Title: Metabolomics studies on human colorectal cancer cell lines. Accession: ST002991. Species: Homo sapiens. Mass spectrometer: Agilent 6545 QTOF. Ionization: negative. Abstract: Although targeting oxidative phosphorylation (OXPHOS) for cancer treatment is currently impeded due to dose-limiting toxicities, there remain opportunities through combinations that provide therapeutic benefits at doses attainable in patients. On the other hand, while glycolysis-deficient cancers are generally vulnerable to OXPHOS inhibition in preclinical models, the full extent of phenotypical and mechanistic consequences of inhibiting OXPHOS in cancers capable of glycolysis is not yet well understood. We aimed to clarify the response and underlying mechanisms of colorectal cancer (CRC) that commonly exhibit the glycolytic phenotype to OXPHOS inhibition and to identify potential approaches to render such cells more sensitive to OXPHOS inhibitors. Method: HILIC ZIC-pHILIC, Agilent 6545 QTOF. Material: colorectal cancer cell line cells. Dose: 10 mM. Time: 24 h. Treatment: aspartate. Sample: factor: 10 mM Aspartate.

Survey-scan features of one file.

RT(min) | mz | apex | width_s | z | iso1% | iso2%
8.81 | 331.001 | 3.0e3 | 47 | - | - | -
8.81 | 297.172 | 2.5e3 | 79 | - | - | -
8.82 | 444.995 | 4.4e3 | 16 | - | - | -
8.82 | 326.187 | 3.1e3 | 97 | - | - | -
8.82 | 200.003 | 2.8e3 | 20 | - | - | -
8.83 | 418.098 | 6.0e3 | 6 | - | - | -
8.83 | 394.998 | 5.1e3 | 7 | - | - | -
8.83 | 251.031 | 2.9e3 | 12 | - | - | -
8.84 | 245.917 | 2.4e3 | 173 | - | - | -
8.85 | 311.188 | 5.5e3 | 57 | - | - | -
8.88 | 471.967 | 3.0e3 | 9 | - | - | -
8.89 | 434.099 | 6.0e3 | 227 | - | - | -
8.90 | 326.030 | 5.4e3 | 122 | - | - | -
8.90 | 195.005 | 3.1e3 | 124 | - | - | -
8.93 | 372.098 | 3.0e3 | 155 | - | - | -
8.93 | 258.941 | 2.9e3 | 7 | - | - | -
8.96 | 394.998 | 5.2e3 | 5 | - | - | -
8.97 | 416.111 | 6.2e3 | 20 | - | - | -
8.99 | 253.018 | 3.3e3 | 20 | - | - | -
8.99 | 267.159 | 2.7e3 | 103 | - | - | -
9.00 | 494.993 | 5.1e3 | 16 | - | - | -
9.02 | 352.098 | 9.6e3 | 135 | - | - | -
9.02 | 312.171 | 2.7e3 | 171 | - | - | -
9.03 | 172.974 | 2.5e3 | 11 | - | - | -
9.05 | 288.071 | 4.5e3 | 27 | - | - | -
9.07 | 293.196 | 2.6e3 | 94 | - | - | -
9.07 | 132.012 | 2.4e3 | 18 | - | - | -
9.08 | 120.053 | 6.3e3 | 26 | - | - | -
9.08 | 544.993 | 4.2e3 | 5 | - | - | -
9.08 | 135.050 | 3.6e3 | 24 | - | - | -
9.08 | 389.078 | 3.4e3 | 149 | - | - | -
9.08 | 373.104 | 2.8e3 | 18 | - | - | -
9.08 | 235.025 | 2.6e3 | 137 | - | - | -
9.08 | 288.091 | 2.6e3 | 24 | - | - | -
9.11 | 391.093 | 3.1e3 | 34 | - | - | -
9.11 | 331.000 | 3.1e3 | 23 | - | - | -
9.12 | 266.089 | 4.4e3 | 24 | 1 | 28 | -
9.12 | 448.040 | 4.2e3 | 26 | - | - | -
9.12 | 326.051 | 3.7e3 | 43 | - | - | -
9.14 | 344.041 | 6.1e3 | 118 | - | - | -
9.14 | 485.224 | 3.5e3 | 15 | - | - | -
9.15 | 485.199 | 6.2e3 | 24 | - | - | -
9.15 | 344.999 | 5.2e3 | 14 | - | - | -
9.16 | 258.940 | 3.1e3 | 45 | - | - | -
9.17 | 247.458 | 3.6e3 | 7 | - | - | -
9.17 | 265.148 | 3.1e3 | 96 | - | - | -
9.18 | 111.000 | 3.6e3 | 127 | - | - | -
9.18 | 434.122 | 2.9e3 | 28 | - | - | -
9.20 | 400.078 | 4.4e3 | 9 | - | - | -
9.20 | 295.002 | 3.7e3 | 116 | - | - | -
9.21 | 436.109 | 4.0e3 | 16 | - | - | -
9.21 | 594.989 | 2.8e3 | 6 | - | - | -
9.21 | 195.032 | 2.5e3 | 28 | - | - | -
9.23 | 329.111 | 4.3e3 | 7 | 1 | 31 | -
9.24 | 416.111 | 6.4e3 | 5 | - | - | -
9.24 | 330.094 | 2.4e3 | 47 | - | - | -
9.25 | 86.011 | 1.0e4 | 511 | - | - | -
9.25 | 110.976 | 6.0e3 | 21 | - | - | -
9.25 | 108.020 | 2.5e3 | 78 | - | - | -
9.25 | 581.958 | 2.4e3 | 457 | - | - | -
9.27 | 281.002 | 5.7e3 | 74 | - | - | -
9.27 | 494.994 | 4.7e3 | 8 | - | - | -
9.29 | 344.061 | 3.9e3 | 59 | - | - | -
9.31 | 104.011 | 6.1e3 | 54 | - | - | -
9.31 | 133.991 | 2.9e3 | 72 | - | - | -
9.32 | 444.995 | 4.6e3 | 46 | - | - | -
9.34 | 560.900 | 1.2e4 | 9 | - | - | -
9.34 | 244.100 | 8.3e3 | 28 | - | - | -
9.34 | 344.049 | 4.9e3 | 16 | - | - | -
9.34 | 303.079 | 3.0e3 | 31 | - | - | -
9.35 | 256.059 | 3.4e3 | 32 | - | - | -
9.35 | 304.065 | 3.0e3 | 18 | - | - | -
9.35 | 456.259 | 2.9e3 | 8 | - | - | -
9.35 | 373.103 | 2.8e3 | 19 | - | - | -
9.35 | 572.188 | 2.5e3 | 41 | - | - | -
9.37 | 88.052 | 1.2e4 | 25 | - | - | -
9.37 | 456.235 | 6.8e3 | 26 | 1 | 29 | -
9.37 | 240.103 | 5.8e3 | 32 | - | - | -
9.37 | 247.453 | 3.7e3 | 18 | - | - | -
9.38 | 282.121 | 4.1e3 | 18 | - | - | -
9.38 | 262.086 | 2.6e3 | 31 | - | - | -
9.40 | 530.279 | 6.1e3 | 39 | - | - | -
9.40 | 311.188 | 5.4e3 | 25 | - | - | -
9.40 | 244.118 | 5.0e3 | 31 | - | - | -
9.40 | 243.103 | 3.7e3 | 17 | - | - | -
9.40 | 189.032 | 3.5e3 | 7 | - | - | -
9.40 | 548.177 | 2.9e3 | 18 | - | - | -
9.41 | 240.085 | 1.1e4 | 29 | - | - | -
9.41 | 445.222 | 1.1e4 | 11 | 1 | 25 | -
9.41 | 321.101 | 7.4e3 | 30 | - | - | -
9.41 | 416.111 | 6.1e3 | 17 | - | - | -
9.41 | 399.057 | 4.6e3 | 30 | - | - | -
9.41 | 324.078 | 3.5e3 | 30 | - | - | -
9.42 | 459.196 | 7.7e3 | 19 | 1 | 26 | -
9.42 | 250.976 | 2.5e3 | 34 | - | - | -
9.43 | 549.174 | 6.2e3 | 19 | 1 | 30 | -
9.43 | 385.072 | 2.8e3 | 34 | - | - | -
9.44 | 226.089 | 5.5e3 | 23 | - | - | -
9.44 | 262.067 | 5.1e3 | 33 | - | - | -
9.44 | 401.056 | 3.6e3 | 34 | - | - | -
9.44 | 226.107 | 3.1e3 | 27 | - | - | -
9.44 | 138.000 | 3.0e3 | 32 | - | - | -
9.44 | 309.111 | 2.6e3 | 22 | - | - | -
9.45 | 323.079 | 9.4e3 | 29 | - | - | -
9.45 | 444.202 | 5.7e3 | 20 | - | - | -
9.45 | 544.294 | 5.6e3 | 31 | - | - | -
9.45 | 323.101 | 5.1e3 | 31 | - | - | -
9.45 | 544.320 | 3.2e3 | 20 | - | - | -
9.45 | 422.036 | 3.0e3 | 30 | - | - | -
9.45 | 444.226 | 3.0e3 | 16 | - | - | -
9.46 | 220.108 | 1.1e4 | 28 | - | - | -
9.46 | 571.186 | 7.5e3 | 35 | - | - | -
9.46 | 558.309 | 3.3e3 | 37 | - | - | -
9.46 | 467.183 | 2.8e3 | 18 | - | - | -
9.47 | 96.979 | 2.9e3 | 97 | - | - | -
9.49 | 459.220 | 4.1e3 | 9 | - | - | -
9.49 | 346.041 | 2.9e3 | 37 | - | - | -
9.50 | 233.020 | 9.2e3 | 191 | - | - | -
9.50 | 392.090 | 6.1e3 | 41 | - | - | -
9.50 | 394.998 | 5.5e3 | 15 | - | - | -
9.50 | 208.025 | 2.7e3 | 141 | - | - | -
9.50 | 250.978 | 2.5e3 | 6 | - | - | -
9.51 | 392.067 | 1.0e4 | 37 | 1 | 22 | 16
9.51 | 418.099 | 7.3e3 | 20 | - | - | -
9.51 | 233.039 | 4.7e3 | 152 | - | - | -
9.51 | 164.034 | 3.7e3 | 41 | - | - | -
9.51 | 828.990 | 3.0e3 | 638 | - | - | -
9.51 | 211.115 | 2.5e3 | 28 | - | - | -
9.52 | 401.060 | 3.5e3 | 7 | - | - | -
9.52 | 391.094 | 3.0e3 | 7 | - | - | -
9.52 | 99.045 | 2.5e3 | 61 | - | - | -
9.53 | 211.097 | 5.2e3 | 26 | - | - | -
9.53 | 188.052 | 3.2e3 | 114 | - | - | -
9.53 | 456.259 | 2.8e3 | 11 | - | - | -
9.54 | 344.999 | 5.8e3 | 45 | - | - | -
9.55 | 331.001 | 3.3e3 | 41 | - | - | -
9.55 | 471.966 | 2.7e3 | 19 | - | - | -
9.56 | 346.014 | 4.8e3 | 32 | - | - | -
9.56 | 84.021 | 3.6e3 | 45 | - | - | -
9.56 | 353.100 | 2.6e3 | 44 | - | - | -
9.58 | 344.060 | 3.4e3 | 14 | - | - | -
9.58 | 807.990 | 3.3e3 | 710 | - | - | -
9.60 | 283.283 | 2.5e3 | 74 | - | - | -
9.62 | 247.457 | 3.6e3 | 15 | - | - | -
9.62 | 304.065 | 3.2e3 | 18 | - | - | -
9.62 | 250.981 | 2.6e3 | 6 | - | - | -
9.63 | 165.003 | 2.6e3 | 11 | - | - | -
9.64 | 311.188 | 5.0e3 | 73 | - | - | -
9.64 | 138.019 | 3.0e3 | 97 | - | - | -
9.64 | 434.122 | 2.5e3 | 4 | - | - | -
9.65 | 302.084 | 3.3e3 | 20 | - | - | -
9.68 | 120.053 | 5.5e3 | 13 | - | - | -
9.69 | 295.002 | 3.1e3 | 9 | - | - | -
9.70 | 373.086 | 3.9e3 | 16 | - | - | -
9.70 | 342.046 | 2.7e3 | 41 | - | - | -
9.71 | 84.962 | 6.3e3 | 24 | - | - | -
9.71 | 302.064 | 6.2e3 | 18 | - | - | -
9.71 | 436.111 | 3.6e3 | 6 | - | - | -
9.71 | 594.989 | 2.5e3 | 4 | - | - | -
9.73 | 164.018 | 1.0e4 | 17 | 1 | 15 | -
9.73 | 189.036 | 3.1e3 | 6 | - | - | -
9.73 | 139.999 | 2.7e3 | 113 | - | - | -
9.74 | 544.992 | 3.8e3 | 5 | - | - | -
9.76 | 352.098 | 9.5e3 | 103 | - | - | -
9.76 | 247.454 | 3.5e3 | 10 | - | - | -
9.76 | 321.102 | 2.8e3 | 3 | - | - | -
9.77 | 84.951 | 1.2e4 | 21 | - | - | -
9.77 | 344.041 | 4.1e3 | 15 | - | - | -
9.78 | 471.967 | 2.7e3 | 18 | - | - | -
9.78 | 250.977 | 2.7e3 | 24 | - | - | -
9.79 | 391.093 | 3.1e3 | 101 | - | - | -
9.80 | 562.899 | 5.4e3 | 8 | - | - | -
9.80 | 98.956 | 2.5e3 | 48 | - | - | -
9.81 | 418.099 | 6.4e3 | 24 | - | - | -
9.85 | 251.030 | 2.5e3 | 22 | - | - | -
9.86 | 164.034 | 4.6e3 | 28 | - | - | -
9.87 | 344.041 | 5.0e3 | 37 | - | - | -
9.87 | 353.101 | 2.5e3 | 32 | - | - | -
9.88 | 280.903 | 2.6e3 | 26 | - | - | -
9.89 | 326.033 | 4.7e3 | 6 | - | - | -
9.89 | 220.936 | 2.8e3 | 39 | - | - | -
9.90 | 120.054 | 5.5e3 | 3 | - | - | -
9.90 | 603.986 | 2.5e3 | 8 | - | - | -
9.90 | 138.000 | 2.4e3 | 3 | - | - | -
9.93 | 130.064 | 4.4e3 | 24 | - | - | -
9.94 | 130.051 | 8.8e3 | 26 | - | - | -
9.95 | 434.122 | 2.7e3 | 14 | - | - | -
9.97 | 416.112 | 5.6e3 | 18 | - | - | -
9.98 | 251.032 | 2.6e3 | 24 | - | - | -
9.99 | 373.087 | 4.0e3 | 9 | - | - | -
9.99 | 247.456 | 3.6e3 | 4 | - | - | -
9.99 | 223.170 | 2.7e3 | 132 | - | - | -
10.00 | 444.994 | 4.7e3 | 12 | - | - | -
10.00 | 436.109 | 4.0e3 | 5 | - | - | -
10.00 | 344.063 | 3.1e3 | 23 | - | - | -
10.03 | 298.913 | 3.1e3 | 261 | - | - | -
10.04 | 166.033 | 8.7e3 | 20 | - | - | -
10.04 | 411.089 | 2.5e3 | 18 | - | - | -
10.05 | 79.958 | 2.8e3 | 78 | - | - | -
10.07 | 258.939 | 3.5e3 | 19 | - | - | -
10.09 | 594.989 | 3.2e3 | 26 | - | - | -
10.09 | 471.965 | 2.7e3 | 4 | - | - | -
10.11 | 444.994 | 4.3e3 | 21 | - | - | -
10.11 | 216.087 | 2.5e3 | 39 | - | - | -
10.12 | 115.920 | 5.5e3 | 78 | - | - | -
10.12 | 235.007 | 5.3e3 | 438 | - | - | -
10.12 | 293.197 | 2.8e3 | 26 | - | - | -
10.13 | 411.088 | 2.7e3 | 49 | - | - | -
10.13 | 381.001 | 2.5e3 | 46 | - | - | -
10.14 | 235.027 | 2.8e3 | 7 | - | - | -
10.14 | 1007.001 | 2.6e3 | 217 | - | - | -
10.20 | 416.112 | 5.6e3 | 4 | - | - | -
10.20 | 190.071 | 5.3e3 | 20 | - | - | -
10.20 | 120.052 | 4.9e3 | 5 | - | - | -
10.20 | 326.051 | 3.2e3 | 46 | - | - | -
10.20 | 190.089 | 2.5e3 | 21 | - | - | -
10.21 | 182.054 | 3.8e3 | 21 | - | - | -
10.22 | 187.109 | 3.5e3 | 27 | - | - | -
10.22 | 331.000 | 3.3e3 | 19 | - | - | -
10.22 | 471.966 | 2.5e3 | 15 | - | - | -
10.24 | 494.992 | 4.5e3 | 15 | - | - | -
10.24 | 135.046 | 3.0e3 | 18 | - | - | -
10.25 | 233.036 | 3.5e3 | 5 | - | - | -
10.25 | 258.941 | 3.0e3 | 7 | - | - | -
10.26 | 227.092 | 3.7e3 | 34 | - | - | -
10.27 | 326.187 | 2.4e3 | 39 | - | - | -
10.30 | 418.099 | 7.0e3 | 5 | - | - | -
10.31 | 61.003 | 2.7e3 | 38 | - | - | -
10.32 | 471.944 | 4.3e3 | 5 | - | - | -
10.33 | 293.196 | 2.6e3 | 45 | - | - | -
10.34 | 394.997 | 4.9e3 | 5 | - | - | -
10.35 | 60.993 | 4.7e3 | 32 | - | - | -
10.35 | 172.062 | 4.2e3 | 12 | - | - | -
10.35 | 189.049 | 2.6e3 | 8 | - | - | -
10.41 | 173.109 | 5.8e3 | 27 | - | - | -
10.42 | 173.093 | 1.0e4 | 27 | 1 | 12 | -
10.42 | 416.111 | 5.8e3 | 6 | - | - | -
10.42 | 175.060 | 2.5e3 | 22 | - | - | -
10.44 | 120.053 | 6.1e3 | 28 | - | - | -
10.44 | 373.082 | 4.6e3 | 116 | - | - | -
10.44 | 373.104 | 2.8e3 | 60 | - | - | -
10.47 | 280.903 | 2.9e3 | 107 | - | - | -
10.47 | 345.177 | 2.7e3 | 28 | - | - | -
10.48 | 344.062 | 2.8e3 | 6 | - | - | -
10.48 | 419.083 | 2.6e3 | 8 | - | - | -
10.49 | 189.033 | 4.4e3 | 105 | - | - | -
10.49 | 147.065 | 4.0e3 | 25 | - | - | -
10.49 | 258.940 | 3.9e3 | 61 | - | - | -
10.49 | 339.220 | 2.7e3 | 5 | - | - | -
10.50 | 435.105 | 1.2e4 | 32 | - | - | -
10.50 | 344.040 | 4.5e3 | 30 | - | - | -
10.51 | 394.998 | 5.1e3 | 13 | - | - | -
10.51 | 444.995 | 4.0e3 | 4 | - | - | -
10.55 | 191.017 | 3.2e3 | 244 | - | - | -
10.55 | 295.002 | 3.2e3 | 26 | - | - | -
10.56 | 342.026 | 4.2e3 | 42 | - | - | -
10.56 | 799.133 | 3.0e3 | 363 | - | - | -
10.56 | 1047.906 | 2.4e3 | 72 | - | - | -
10.56 | 342.046 | 2.4e3 | 14 | - | - | -
10.57 | 138.000 | 3.0e3 | 37 | - | - | -
10.57 | 594.988 | 2.9e3 | 9 | - | - | -
10.58 | 132.938 | 3.1e3 | 110 | - | - | -
10.59 | 283.264 | 4.1e3 | 169 | - | - | -
10.61 | 297.152 | 3.4e3 | 28 | - | - | -
10.62 | 418.099 | 6.3e3 | 7 | - | - | -
10.62 | 985.000 | 5.5e3 | 726 | - | - | -
10.64 | 331.001 | 3.3e3 | 17 | - | - | -
10.65 | 562.900 | 5.7e3 | 6 | - | - | -
10.65 | 344.063 | 2.5e3 | 16 | - | - | -
10.66 | 326.030 | 5.5e3 | 93 | - | - | -
10.67 | 111.032 | 5.0e3 | 22 | - | - | -
10.67 | 253.018 | 3.6e3 | 83 | - | - | -
10.67 | 347.102 | 2.8e3 | 55 | - | - | -
10.68 | 111.020 | 1.0e4 | 23 | - | - | -
10.68 | 444.997 | 4.3e3 | 3 | - | - | -
10.69 | 394.998 | 5.1e3 | 4 | - | - | -
10.69 | 320.895 | 2.7e3 | 62 | - | - | -
10.73 | 436.087 | 5.8e3 | 30 | - | - | -
10.73 | 436.109 | 3.9e3 | 24 | - | - | -
10.73 | 419.079 | 2.7e3 | 51 | - | - | -
10.79 | 326.051 | 3.3e3 | 12 | - | - | -
10.79 | 193.050 | 2.7e3 | 19 | - | - | -
10.79 | 434.121 | 2.5e3 | 11 | - | - | -
10.80 | 416.112 | 4.8e3 | 5 | - | - | -
10.80 | 116.048 | 3.8e3 | 24 | - | - | -
10.82 | 306.057 | 7.3e3 | 26 | - | - | -
10.82 | 306.077 | 4.2e3 | 20 | - | - | -
10.84 | 74.025 | 5.4e3 | 20 | - | - | -
10.85 | 418.098 | 6.7e3 | 7 | 1 | 22 | -
10.85 | 74.036 | 2.6e3 | 24 | - | - | -
10.86 | 408.140 | 2.5e3 | 19 | - | - | -
10.87 | 494.992 | 5.2e3 | 20 | - | - | -
10.87 | 616.065 | 2.6e3 | 43 | - | - | -
10.88 | 116.035 | 6.7e3 | 20 | - | - | -
10.88 | 444.995 | 4.0e3 | 4 | - | - | -
10.88 | 594.989 | 2.7e3 | 7 | - | - | -
10.89 | 247.457 | 3.4e3 | 20 | - | - | -
10.91 | 98.025 | 4.4e3 | 22 | - | - | -
10.92 | 469.944 | 3.2e3 | 609 | - | - | -
10.94 | 199.037 | 6.0e3 | 21 | - | - | -
10.97 | 331.001 | 3.4e3 | 20 | - | - | -
10.97 | 199.055 | 3.2e3 | 24 | - | - | -
10.97 | 138.019 | 2.7e3 | 83 | - | - | -
11.00 | 270.995 | 3.6e3 | 19 | - | - | -
11.01 | 135.045 | 9.7e3 | 20 | - | - | -
11.01 | 288.985 | 3.9e3 | 28 | - | - | -
11.01 | 204.081 | 3.8e3 | 25 | - | - | -
11.01 | 372.098 | 3.0e3 | 95 | - | - | -
11.02 | 338.058 | 6.8e3 | 28 | - | - | -
11.02 | 352.134 | 6.5e3 | 26 | - | - | -
11.02 | 311.168 | 6.1e3 | 91 | - | - | -
11.02 | 120.053 | 6.0e3 | 22 | - | - | -
11.02 | 192.998 | 3.7e3 | 20 | - | - | -
11.02 | 391.121 | 3.6e3 | 23 | - | - | -
11.02 | 103.055 | 3.4e3 | 20 | - | - | -
11.02 | 261.097 | 2.8e3 | 20 | - | - | -
11.03 | 186.061 | 6.9e3 | 10 | - | - | -
11.03 | 115.020 | 5.3e3 | 21 | - | - | -
11.03 | 115.035 | 3.0e3 | 20 | - | - | -
11.03 | 270.036 | 2.8e3 | 24 | - | - | -
11.04 | 204.064 | 8.1e3 | 27 | - | - | -
11.05 | 338.036 | 1.2e4 | 29 | - | - | -
11.05 | 445.981 | 3.6e3 | 22 | - | - | -
11.05 | 92.025 | 2.6e3 | 47 | - | - | -
11.06 | 270.975 | 6.0e3 | 25 | - | - | -
11.07 | 322.092 | 3.9e3 | 18 | - | - | -
11.07 | 295.003 | 3.3e3 | 38 | - | - | -
11.07 | 430.972 | 3.1e3 | 113 | - | - | -
11.07 | 300.115 | 2.6e3 | 19 | - | - | -
11.09 | 147.060 | 7.7e3 | 24 | - | - | -
11.09 | 416.111 | 5.6e3 | 11 | - | - | -
11.09 | 166.074 | 5.4e3 | 38 | - | - | -
11.09 | 594.990 | 3.3e3 | 19 | - | - | -
11.09 | 339.038 | 3.1e3 | 29 | - | - | -
11.09 | 310.029 | 2.7e3 | 30 | - | - | -
11.11 | 146.060 | 4.3e3 | 17 | - | - | -
11.11 | 148.048 | 2.5e3 | 21 | - | - | -
11.12 | 223.039 | 2.8e3 | 20 | - | - | -
11.13 | 189.031 | 3.5e3 | 9 | - | - | -
11.15 | 146.044 | 1.1e4 | 26 | - | - | -
11.15 | 189.093 | 2.8e3 | 26 | - | - | -
11.15 | 195.005 | 2.6e3 | 61 | - | - | -
11.16 | 248.054 | 2.6e3 | 21 | - | - | -
11.16 | 380.999 | 2.4e3 | 34 | - | - | -
11.19 | 644.986 | 2.6e3 | 10 | - | - | -
11.20 | 311.188 | 3.0e3 | 43 | - | - | -
11.23 | 416.112 | 4.8e3 | 20 | - | - | -
11.24 | 189.076 | 5.8e3 | 22 | - | - | -
11.28 | 435.106 | 7.9e3 | 11 | - | - | -
11.29 | 342.025 | 3.5e3 | 79 | - | - | -
11.30 | 189.033 | 3.6e3 | 20 | - | - | -
11.36 | 258.941 | 2.9e3 | 7 | - | - | -
11.37 | 174.077 | 3.7e3 | 22 | - | - | -
11.37 | 320.895 | 2.7e3 | 45 | - | - | -
11.42 | 96.979 | 3.5e3 | 120 | - | - | -
11.44 | 326.031 | 6.0e3 | 110 | - | - | -
11.45 | 60.009 | 4.4e3 | 19 | - | - | -
11.46 | 146.980 | 3.3e3 | 39 | - | - | -
11.47 | 433.067 | 2.7e3 | 167 | - | - | -
11.48 | 352.097 | 6.4e3 | 30 | - | - | -
11.49 | 198.971 | 3.2e3 | 141 | - | - | -
11.50 | 146.966 | 6.2e3 | 39 | - | - | -
11.51 | 435.105 | 7.7e3 | 8 | - | - | -
11.57 | 258.940 | 3.1e3 | 40 | - | - | -
11.58 | 152.002 | 4.0e3 | 20 | - | - | -
11.62 | 235.972 | 2.9e3 | 26 | - | - | -
11.64 | 594.990 | 2.5e3 | 6 | - | - | -
11.66 | 120.053 | 5.3e3 | 7 | - | - | -
11.66 | 250.979 | 2.4e3 | 5 | - | - | -
11.71 | 435.105 | 5.8e3 | 22 | - | - | -
11.71 | 394.998 | 5.3e3 | 11 | - | - | -
11.73 | 217.082 | 1.1e4 | 20 | - | - | -
11.73 | 303.109 | 2.8e3 | 29 | - | - | -
11.73 | 373.103 | 2.5e3 | 33 | - | - | -
11.74 | 217.100 | 5.5e3 | 22 | 1 | 20 | -
11.74 | 416.111 | 4.8e3 | 12 | - | - | -
11.75 | 281.002 | 6.2e3 | 150 | - | - | -
11.76 | 304.052 | 3.1e3 | 34 | - | - | -
11.76 | 283.183 | 2.9e3 | 8 | - | - | -
11.77 | 562.900 | 5.4e3 | 4 | - | - | -
11.77 | 215.064 | 2.8e3 | 20 | - | - | -
11.78 | 161.045 | 7.6e3 | 22 | - | - | -
11.78 | 161.060 | 3.8e3 | 24 | - | - | -
11.78 | 135.104 | 2.6e3 | 20 | - | - | -
11.80 | 283.163 | 6.1e3 | 24 | - | - | -
11.80 | 189.076 | 3.5e3 | 21 | - | - | -
11.81 | 344.999 | 5.7e3 | 139 | - | - | -
11.82 | 388.968 | 2.9e3 | 38 | - | - | -
11.83 | 281.111 | 1.1e4 | 21 | - | - | -
11.83 | 112.019 | 4.9e3 | 20 | - | - | -
11.83 | 409.945 | 2.4e3 | 21 | - | - | -
11.84 | 267.160 | 3.7e3 | 32 | - | - | -
11.84 | 238.145 | 2.7e3 | 11 | - | - | -
11.85 | 238.127 | 4.4e3 | 62 | - | - | -
11.85 | 331.001 | 3.5e3 | 78 | - | - | -
11.86 | 213.013 | 8.0e3 | 21 | - | - | -
11.86 | 394.998 | 5.6e3 | 9 | - | - | -
11.86 | 438.965 | 3.3e3 | 222 | - | - | -
11.86 | 255.981 | 3.0e3 | 20 | - | - | -
11.88 | 239.158 | 4.6e3 | 206 | - | - | -
